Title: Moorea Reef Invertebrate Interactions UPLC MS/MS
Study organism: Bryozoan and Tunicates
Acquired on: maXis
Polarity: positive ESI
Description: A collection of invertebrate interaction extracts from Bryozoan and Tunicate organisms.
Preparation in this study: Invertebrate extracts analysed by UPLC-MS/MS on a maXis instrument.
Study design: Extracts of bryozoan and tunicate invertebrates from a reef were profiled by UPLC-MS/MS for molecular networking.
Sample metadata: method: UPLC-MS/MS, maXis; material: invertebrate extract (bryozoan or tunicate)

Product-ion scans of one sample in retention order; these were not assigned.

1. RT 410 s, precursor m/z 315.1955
'109.1044','44.6'; '136.9300','100.0'; '141.0640','49.2'; '159.1140','66.9'; '166.0549','37.7'; '167.0842','63.9'; '170.9317','36.2'; '195.0167','46.1'; '227.0450','36.9'; '228.9803','40.8'; '241.0310','36.2'; '243.0919','36.2'; '246.9881','40.0'; '294.9162','41.5'

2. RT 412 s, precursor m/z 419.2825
'117.0683','53.5'; '127.0386','63.6'; '142.0602','54.5'; '154.9443','89.9'; '171.0642','50.5'; '184.0744','53.5'; '219.0163','49.5'; '221.0639','47.5'; '284.2968','100.0'; '286.2973','48.5'; '293.1335','53.5'; '346.0525','47.5'; '358.0576','51.5'; '379.1727','49.5'

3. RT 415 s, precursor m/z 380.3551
'136.9271','100.0'; '170.0017','36.0'; '173.0913','40.0'; '175.1173','40.8'; '191.1417','36.8'; '201.9403','39.2'; '216.1760','40.0'; '218.9042','36.8'; '222.1828','38.4'; '256.2586','36.0'; '264.0992','40.8'; '331.2005','37.6'; '346.1372','36.8'; '347.0370','34.4'

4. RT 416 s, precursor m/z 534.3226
'120.9640','28.3'; '155.0111','12.3'; '163.1890','13.2'; '184.0732','74.9'; '189.9903','16.4'; '256.2675','32.2'; '367.3175','23.1'; '368.3143','14.4'; '429.2683','25.3'; '430.2710','22.5'; '447.2812','100.0'; '448.2874','34.2'; '532.3822','16.6'; '534.3297','14.2'

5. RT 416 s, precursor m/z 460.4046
'162.9426','20.5'; '182.9573','21.8'; '193.0965','28.4'; '223.1685','20.1'; '228.9910','21.8'; '239.0187','20.1'; '257.1224','25.8'; '294.1719','22.3'; '323.2211','20.1'; '325.0616','20.5'; '342.8226','22.3'; '405.3293','20.1'; '433.2061','23.1'; '460.3993','100.0'

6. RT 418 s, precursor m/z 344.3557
'117.0747','36.1'; '142.0826','23.0'; '144.0942','21.5'; '154.9431','26.7'; '157.1829','25.1'; '181.0066','32.5'; '193.0937','23.0'; '246.1153','30.4'; '260.0989','31.4'; '264.8499','21.5'; '286.3095','100.0'; '287.3170','41.4'; '299.0737','22.0'; '342.3727','22.5'

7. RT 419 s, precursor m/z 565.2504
'186.1238','17.7'; '223.1506','16.7'; '229.0090','20.0'; '289.9841','17.3'; '461.2243','32.0'; '477.2686','16.7'; '499.5440','20.3'; '520.3973','18.7'; '521.1735','16.7'; '537.2422','25.7'; '547.2383','25.3'; '548.2308','23.0'; '548.2703','19.3'; '565.2431','100.0'

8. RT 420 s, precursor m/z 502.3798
'161.9590','31.4'; '200.1988','100.0'; '201.2044','61.6'; '217.2044','29.7'; '265.9451','27.9'; '294.0457','27.9'; '298.2592','27.3'; '342.1416','40.1'; '355.0231','37.2'; '361.2563','27.9'; '397.1620','29.1'; '439.8387','27.9'; '459.2830','28.5'; '502.3780','76.8'

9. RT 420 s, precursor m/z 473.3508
'123.1184','8.1'; '149.1347','9.5'; '159.0688','10.2'; '161.0440','9.5'; '162.1185','8.6'; '167.0841','8.6'; '174.0427','8.3'; '212.0900','8.8'; '217.1043','7.9'; '249.9274','8.8'; '263.1888','9.8'; '407.4865','8.1'; '464.3479','10.2'; '473.3440','100.0'

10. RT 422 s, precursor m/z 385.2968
'111.0468','87.1'; '131.0866','80.7'; '149.0981','100.0'; '175.1437','69.3'; '178.8402','79.0'; '194.1148','90.4'; '197.0270','82.3'; '199.0759','71.0'; '278.2799','72.6'; '302.0045','71.0'; '313.1924','71.0'; '314.9605','93.5'; '340.3594','75.8'; '343.2386','87.1'

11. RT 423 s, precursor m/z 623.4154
'104.1100','69.6'; '109.1040','70.9'; '133.1005','76.0'; '259.2123','84.9'; '283.0235','72.2'; '283.1659','68.4'; '323.2674','65.8'; '328.6537','70.9'; '388.2541','70.9'; '513.2889','67.1'; '579.2402','65.8'; '596.2728','68.4'; '605.3940','100.0'; '621.3343','69.6'

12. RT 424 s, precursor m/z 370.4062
'105.0701','11.1'; '123.1139','8.6'; '128.1429','9.5'; '138.1310','10.4'; '174.9752','9.8'; '202.2195','8.7'; '216.9957','8.6'; '231.9044','9.7'; '242.0662','8.7'; '258.2834','15.7'; '312.3238','11.5'; '313.3177','8.6'; '329.1153','8.6'; '370.4047','100.0'

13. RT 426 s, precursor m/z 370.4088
'107.0922','46.2'; '110.9737','41.0'; '135.1092','41.9'; '174.9941','46.2'; '189.0416','41.9'; '230.2537','53.0'; '247.1371','54.7'; '258.2813','77.0'; '263.0730','41.9'; '293.3644','47.0'; '295.3128','53.9'; '311.2927','100.0'; '312.3262','65.0'; '368.3793','44.4'

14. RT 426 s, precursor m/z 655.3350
'155.0089','21.5'; '184.0711','23.0'; '277.8499','20.8'; '339.1877','40.7'; '351.6737','25.7'; '369.1839','20.4'; '371.1871','20.4'; '500.4822','24.1'; '518.4922','26.0'; '543.1981','29.4'; '570.3358','20.8'; '599.2436','20.0'; '653.4291','29.4'; '655.3333','100.0'

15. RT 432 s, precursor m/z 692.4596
'135.0025','44.1'; '184.0725','85.6'; '207.1083','43.2'; '207.1741','46.6'; '235.1679','55.9'; '267.1918','64.4'; '267.2406','46.6'; '376.2453','62.7'; '394.7473','44.9'; '517.2890','47.5'; '519.4048','72.0'; '551.4252','100.0'; '552.4506','59.3'; '640.4744','83.9'

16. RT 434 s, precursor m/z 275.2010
'118.9187','23.5'; '123.0101','20.9'; '136.9307','31.1'; '143.0311','27.1'; '158.9255','23.5'; '169.9653','26.0'; '171.1134','21.4'; '173.0284','23.0'; '184.0744','100.0'; '185.0127','22.4'; '203.0267','24.5'; '203.0834','26.5'; '234.9565','69.9'; '273.1283','24.0'

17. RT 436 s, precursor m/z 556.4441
'111.0781','17.4'; '142.9376','27.4'; '158.1467','20.6'; '237.2136','16.5'; '239.9724','19.9'; '256.2619','100.0'; '257.2635','30.2'; '284.2903','58.0'; '326.3029','16.8'; '386.3317','16.2'; '408.3132','17.1'; '469.3449','22.4'; '499.3080','25.5'; '513.9419','20.6'

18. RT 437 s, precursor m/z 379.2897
'110.0993','39.9'; '115.0881','37.2'; '119.0865','33.8'; '123.1271','38.5'; '129.0815','43.2'; '131.0845','64.2'; '132.1041','43.2'; '136.9296','100.0'; '154.9380','39.9'; '163.1507','54.7'; '190.9629','41.9'; '226.1404','35.1'; '250.2133','35.1'; '267.1733','52.7'

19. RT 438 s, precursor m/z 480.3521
'51.8982','30.7'; '111.1347','25.9'; '137.0624','24.3'; '147.0746','23.1'; '150.9495','24.3'; '157.1055','20.3'; '182.1535','20.7'; '194.9969','23.9'; '304.7063','19.9'; '308.3314','100.0'; '309.3327','50.2'; '310.3462','20.7'; '317.1739','22.3'; '326.3355','20.3'

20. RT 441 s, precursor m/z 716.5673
'168.0830','32.3'; '184.0703','73.8'; '185.1392','33.8'; '202.1323','29.7'; '325.2721','74.9'; '326.2890','35.9'; '339.2871','44.6'; '378.2719','34.4'; '383.1371','32.3'; '388.2482','100.0'; '389.2483','37.4'; '559.5304','30.8'; '577.3144','31.3'; '672.3807','31.3'

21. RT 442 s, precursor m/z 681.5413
'147.1229','21.6'; '164.1431','22.4'; '184.0737','100.0'; '259.2251','21.6'; '339.1862','40.3'; '362.3531','34.9'; '427.2572','22.8'; '483.2617','23.2'; '504.5101','30.3'; '535.2959','23.2'; '542.4874','85.1'; '543.4954','44.8'; '544.4973','43.2'; '621.3640','33.2'

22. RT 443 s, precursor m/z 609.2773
'104.1059','31.3'; '121.0721','19.2'; '155.1743','20.3'; '184.0735','39.2'; '293.1318','19.2'; '310.0938','23.0'; '505.3657','25.4'; '531.2523','25.4'; '533.2380','20.6'; '547.2258','21.7'; '591.2594','28.2'; '592.2619','25.4'; '607.2557','20.6'; '609.2690','100.0'

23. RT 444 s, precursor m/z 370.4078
'119.0825','9.1'; '184.2020','6.1'; '202.2166','8.1'; '203.2202','9.2'; '210.1306','5.4'; '212.2392','11.2'; '230.2487','13.8'; '250.0720','5.0'; '258.2771','14.6'; '314.3538','5.3'; '321.0220','5.5'; '352.3900','9.4'; '354.3795','5.3'; '370.4035','100.0'

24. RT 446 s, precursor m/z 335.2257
'105.0721','16.5'; '112.9918','18.9'; '126.1357','18.6'; '137.0089','16.1'; '169.8073','18.9'; '194.9414','17.2'; '195.0900','27.4'; '199.1516','17.9'; '224.1261','100.0'; '225.1287','42.8'; '264.2641','25.6'; '265.1767','15.4'; '273.1187','16.8'; '297.1058','16.1'

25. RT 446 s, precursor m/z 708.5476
'126.0553','73.0'; '142.9433','61.2'; '184.0717','100.0'; '223.9742','62.4'; '301.1374','58.8'; '311.2335','63.6'; '351.7288','65.9'; '396.2029','62.4'; '454.7117','65.9'; '521.4501','71.8'; '532.4993','96.5'; '538.5069','56.5'; '550.5176','96.5'; '706.4592','63.6'

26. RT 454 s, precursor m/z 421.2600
'97.0987','42.3'; '98.9828','65.0'; '106.0733','43.1'; '133.1025','43.9'; '153.0519','75.6'; '154.9488','43.9'; '155.0107','64.2'; '179.0022','43.1'; '189.1065','42.3'; '236.1822','46.3'; '309.1239','65.9'; '309.1977','46.3'; '353.2630','60.2'; '421.2614','100.0'

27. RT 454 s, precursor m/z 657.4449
'187.1070','32.5'; '259.1640','33.9'; '267.1211','100.0'; '280.2621','25.9'; '311.2205','23.4'; '323.1833','85.4'; '324.1838','59.5'; '325.2716','32.8'; '374.2845','34.3'; '380.3552','23.4'; '433.1833','30.3'; '471.2357','29.2'; '520.5201','40.9'; '527.2917','46.7'

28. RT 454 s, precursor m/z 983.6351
'263.1268','27.6'; '325.2689','32.8'; '353.2654','85.6'; '354.2598','32.8'; '444.2704','27.6'; '504.4404','28.7'; '553.2917','28.7'; '624.3910','27.0'; '653.2292','33.9'; '653.3434','100.0'; '654.3368','48.3'; '655.3857','33.3'; '656.3440','30.5'; '674.3099','27.6'

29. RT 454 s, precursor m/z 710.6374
'155.0061','26.1'; '162.0700','21.2'; '184.0772','21.4'; '331.0336','15.2'; '341.2008','17.6'; '352.2581','15.2'; '353.2690','21.4'; '380.3495','100.0'; '381.3466','49.9'; '489.2300','15.2'; '557.5041','25.8'; '558.5157','19.6'; '708.5316','34.9'; '708.6115','23.3'

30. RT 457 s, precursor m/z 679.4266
'265.2704','6.2'; '349.2087','5.0'; '353.2653','100.0'; '354.2656','11.1'; '365.2021','5.4'; '497.4603','9.3'; '502.4994','7.0'; '503.4935','10.5'; '520.5060','16.5'; '521.5113','14.9'; '522.5203','6.8'; '524.4851','5.3'; '677.4103','5.3'; '679.4175','59.4'

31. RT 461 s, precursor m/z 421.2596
'81.0309','31.3'; '98.9855','39.6'; '125.0605','51.7'; '135.0463','28.6'; '153.0534','100.0'; '154.0554','28.6'; '155.0109','55.5'; '171.0625','43.9'; '181.8153','30.8'; '184.0682','28.6'; '251.1201','33.5'; '301.2131','32.4'; '309.1320','49.4'; '421.2549','54.9'

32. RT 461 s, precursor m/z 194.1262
'91.0556','54.0'; '110.9723','51.0'; '120.0828','50.0'; '127.0128','46.0'; '129.0404','55.0'; '131.0006','100.0'; '134.0658','58.0'; '137.0530','46.0'; '146.1017','46.0'; '150.1270','45.0'; '171.0353','53.0'; '179.0795','54.0'; '181.1053','48.0'; '185.0457','49.0'

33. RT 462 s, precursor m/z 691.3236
'184.0748','65.6'; '233.1174','25.2'; '272.2426','24.8'; '314.2807','38.2'; '349.2039','37.8'; '363.2604','54.8'; '363.7663','26.9'; '374.2346','24.8'; '515.4942','32.2'; '527.1013','25.2'; '538.4996','40.0'; '556.5068','100.0'; '629.4114','27.4'; '630.4218','27.8'

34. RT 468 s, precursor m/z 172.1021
'117.0529','100.0'; '117.0722','56.2'; '119.0865','41.3'; '128.0796','65.0'; '134.9420','55.0'; '152.9523','38.7'; '156.9532','50.0'

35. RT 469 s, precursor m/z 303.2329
'105.0719','44.3'; '119.0844','37.1'; '131.0886','100.0'; '137.0902','45.4'; '147.1174','51.6'; '157.0180','37.1'; '161.1287','100.0'; '173.0988','39.2'; '180.1001','64.9'; '181.0677','52.6'; '201.1632','50.5'; '209.1222','51.6'; '255.1386','41.2'; '280.1810','39.2'

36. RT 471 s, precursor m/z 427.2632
'127.0308','25.0'; '129.0744','22.6'; '147.1133','34.4'; '159.0485','28.8'; '165.1179','26.0'; '173.1018','24.1'; '177.9969','23.1'; '189.0931','27.8'; '227.0896','24.1'; '236.1092','29.7'; '288.6896','24.5'; '297.6821','26.4'; '373.9003','24.1'; '425.2853','100.0'

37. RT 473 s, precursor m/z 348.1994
'140.0508','12.5'; '161.0869','6.9'; '177.9963','6.5'; '196.0041','7.7'; '219.1733','100.0'; '219.8854','6.7'; '220.1745','20.5'; '225.0591','8.5'; '259.1691','8.5'; '317.1404','24.3'; '319.8328','7.2'; '330.2964','6.7'; '335.1544','25.5'; '336.1546','6.9'

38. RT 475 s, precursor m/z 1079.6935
'45.9025','4.3'; '95.0829','4.3'; '200.1999','5.0'; '418.2866','5.7'; '421.2532','100.0'; '422.2554','30.6'; '423.2626','9.8'; '518.2529','4.4'; '522.4724','4.3'; '553.2495','14.2'; '554.2599','5.7'; '681.4045','5.4'; '681.4952','6.1'; '682.4089','5.7'

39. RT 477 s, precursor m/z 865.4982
'184.0715','22.0'; '226.9500','8.2'; '406.3467','8.5'; '423.2336','8.9'; '444.8833','9.9'; '477.2944','7.8'; '478.4223','10.6'; '539.1429','10.1'; '545.5861','9.2'; '552.7219','9.0'; '553.2556','100.0'; '554.2573','38.3'; '555.2629','16.3'; '863.4448','8.7'

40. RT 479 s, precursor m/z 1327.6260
'471.2426','9.3'; '659.5498','15.9'; '660.5452','8.9'; '663.4101','10.1'; '687.5550','7.9'; '691.3102','100.0'; '691.4209','9.8'; '691.6123','7.6'; '692.3154','46.2'; '692.3793','7.9'; '692.4381','10.6'; '693.3209','15.2'; '848.4944','8.6'; '871.8271','10.8'

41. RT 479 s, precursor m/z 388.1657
'155.0083','100.0'; '160.1186','33.1'; '177.9924','57.7'; '196.0101','31.9'; '264.2659','50.9'; '308.2086','37.4'; '340.2426','44.2'; '340.7418','36.2'; '345.2417','30.7'; '348.2639','33.7'; '349.7477','63.2'; '358.7570','49.1'; '365.1291','35.0'; '376.7318','33.1'

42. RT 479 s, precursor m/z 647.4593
'137.0622','11.6'; '226.9603','16.5'; '265.2637','11.6'; '281.2507','12.7'; '300.2849','15.6'; '332.3230','12.0'; '335.2185','100.0'; '336.2191','14.3'; '337.3309','12.5'; '449.2332','14.3'; '520.5145','12.0'; '581.2319','13.1'; '582.2316','18.7'; '644.2399','14.7'

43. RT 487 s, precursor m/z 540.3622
'104.1059','24.9'; '161.1348','18.2'; '221.1346','19.3'; '263.1240','18.6'; '341.2067','43.5'; '376.2616','19.3'; '460.3061','23.8'; '485.3607','19.3'; '498.9970','20.8'; '500.1963','19.0'; '507.5640','20.4'; '519.3040','20.8'; '538.4209','51.3'; '540.3560','100.0'

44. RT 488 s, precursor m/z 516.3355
'60.8853','33.7'; '168.0624','32.0'; '220.1361','52.6'; '248.1237','100.0'; '257.2460','59.4'; '266.1382','46.3'; '266.1914','32.6'; '338.3405','31.4'; '344.1845','54.9'; '404.2038','42.8'; '431.2472','39.4'; '456.3103','48.0'; '467.2451','32.6'; '513.3983','39.4'

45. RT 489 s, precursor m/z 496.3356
'118.0860','7.8'; '226.9564','8.6'; '266.1366','11.7'; '335.2199','6.0'; '341.2475','5.8'; '349.2522','22.3'; '349.7540','8.1'; '358.2552','15.5'; '368.2143','5.7'; '381.3002','9.0'; '430.7047','5.4'; '453.3355','5.6'; '454.3338','5.6'; '496.3286','100.0'

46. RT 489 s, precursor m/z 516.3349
'220.1328','30.2'; '221.1137','24.7'; '249.1383','27.1'; '261.1111','29.9'; '266.1421','81.2'; '267.1478','24.4'; '303.1725','26.9'; '331.2074','23.8'; '404.2032','29.3'; '456.3022','57.7'; '458.3129','28.4'; '467.2401','35.5'; '514.4940','25.6'; '516.3289','100.0'

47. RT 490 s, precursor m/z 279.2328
'105.0700','58.7'; '112.9959','43.1'; '118.9174','36.7'; '136.9306','100.0'; '146.1185','42.2'; '148.1087','39.5'; '154.9404','32.1'; '170.9208','41.3'; '172.9513','43.1'; '193.9566','38.5'; '210.9643','23.9'; '228.9755','35.8'; '253.1950','43.1'; '273.0230','63.3'

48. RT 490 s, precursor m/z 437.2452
'95.0867','12.8'; '124.9367','10.8'; '137.0647','11.3'; '149.1343','10.2'; '155.0094','20.8'; '171.1289','10.2'; '181.0478','20.5'; '192.9524','10.6'; '280.0847','11.5'; '301.2148','14.6'; '341.2365','11.3'; '435.2205','17.4'; '435.2602','17.2'; '437.2396','100.0'

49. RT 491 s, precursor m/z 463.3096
'129.0674','22.0'; '129.1352','18.9'; '165.0844','24.7'; '173.1041','21.1'; '182.1076','20.7'; '182.9460','24.7'; '239.0529','33.5'; '240.0893','24.2'; '282.3224','19.8'; '289.1676','19.8'; '351.1747','100.0'; '401.2620','22.9'; '435.3025','20.3'; '444.1779','26.0'

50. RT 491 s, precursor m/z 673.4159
'109.0996','13.7'; '184.0756','12.2'; '313.2053','12.8'; '339.1966','15.4'; '357.2015','100.0'; '358.2052','27.0'; '359.2142','23.7'; '502.4920','22.8'; '520.5054','43.8'; '521.5112','19.3'; '522.5198','68.8'; '532.5073','16.2'; '533.5082','12.9'; '673.4195','13.9'

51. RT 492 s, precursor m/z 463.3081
'111.0131','15.3'; '137.8388','15.3'; '155.0207','16.3'; '172.1112','16.9'; '178.0986','14.7'; '247.1612','15.3'; '283.1186','15.6'; '303.2080','15.3'; '306.2018','23.0'; '331.2155','23.6'; '403.8202','17.5'; '421.3152','16.0'; '445.3779','16.0'; '463.3013','100.0'

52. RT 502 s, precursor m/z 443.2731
'118.0730','23.5'; '157.1776','43.0'; '159.1186','25.2'; '174.1814','22.2'; '221.1255','22.6'; '226.1671','20.9'; '284.1503','21.7'; '323.2275','77.8'; '326.2490','21.7'; '341.2362','69.6'; '359.2458','100.0'; '360.2490','63.5'; '377.2469','37.8'; '396.4202','23.9'

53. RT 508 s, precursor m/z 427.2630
'127.1116','33.3'; '174.1396','32.6'; '179.9724','36.1'; '187.1118','38.8'; '187.1508','32.0'; '191.1060','100.0'; '210.1333','37.4'; '221.2263','34.7'; '227.0836','33.3'; '244.2559','31.3'; '245.2298','32.6'; '336.2401','44.9'; '367.3794','32.0'; '425.4748','39.5'

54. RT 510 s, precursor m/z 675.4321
'184.0711','59.9'; '267.0877','11.3'; '320.1492','10.7'; '340.1952','11.3'; '357.2036','100.0'; '358.2062','17.6'; '359.2178','74.1'; '360.2220','21.5'; '361.2245','21.3'; '520.5064','23.5'; '522.5235','42.1'; '523.5253','26.1'; '533.5140','11.5'; '673.5038','11.9'

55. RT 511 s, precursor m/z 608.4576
'111.1137','6.2'; '142.9336','10.6'; '158.1039','8.5'; '195.9552','6.9'; '221.0072','6.3'; '226.2808','7.8'; '260.2024','6.5'; '263.1172','6.9'; '284.2992','7.0'; '350.8933','6.6'; '541.2724','6.3'; '580.5248','6.5'; '598.3329','7.9'; '608.4505','100.0'

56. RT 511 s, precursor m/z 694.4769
'183.2206','26.2'; '184.0722','100.0'; '185.0759','41.1'; '227.1763','24.3'; '270.1725','25.7'; '340.2856','25.7'; '379.2173','54.7'; '480.5016','25.7'; '509.4546','92.0'; '510.4568','43.0'; '640.2655','25.7'; '653.2666','31.3'; '691.4236','51.4'; '692.4221','45.3'

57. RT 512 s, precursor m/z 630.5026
'135.1135','25.7'; '177.9501','27.7'; '243.0978','26.7'; '251.0878','31.7'; '284.2921','34.7'; '328.3197','100.0'; '329.3499','25.7'; '362.2206','27.7'; '367.3336','26.7'; '430.2483','25.7'; '568.5214','28.2'; '627.5010','47.5'; '628.4421','37.1'; '628.5240','29.2'

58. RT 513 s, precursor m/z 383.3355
'109.1019','45.1'; '135.1181','59.3'; '145.1023','67.2'; '158.1017','75.2'; '171.1150','63.7'; '181.1054','48.7'; '183.1131','62.8'; '185.1337','72.6'; '197.1318','100.0'; '199.1487','82.3'; '211.1487','85.0'; '232.2013','46.9'; '253.1035','50.4'; '317.1668','44.2'

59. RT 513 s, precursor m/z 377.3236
'95.0848','24.5'; '98.9855','24.0'; '140.0733','29.1'; '147.1204','24.0'; '149.1319','24.0'; '155.0828','46.9'; '157.1012','100.0'; '159.1153','62.7'; '160.1188','30.1'; '170.1080','31.6'; '171.1175','48.5'; '175.1436','24.0'; '197.1301','31.1'; '253.1984','27.1'

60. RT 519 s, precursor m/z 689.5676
'184.0733','53.6'; '264.2708','20.9'; '294.2785','24.6'; '311.1810','16.8'; '339.1911','32.4'; '371.2188','100.0'; '372.2237','20.9'; '373.2309','18.7'; '451.2408','16.5'; '516.5178','21.8'; '517.5096','37.7'; '534.5241','84.6'; '535.5257','51.1'; '687.4172','19.3'
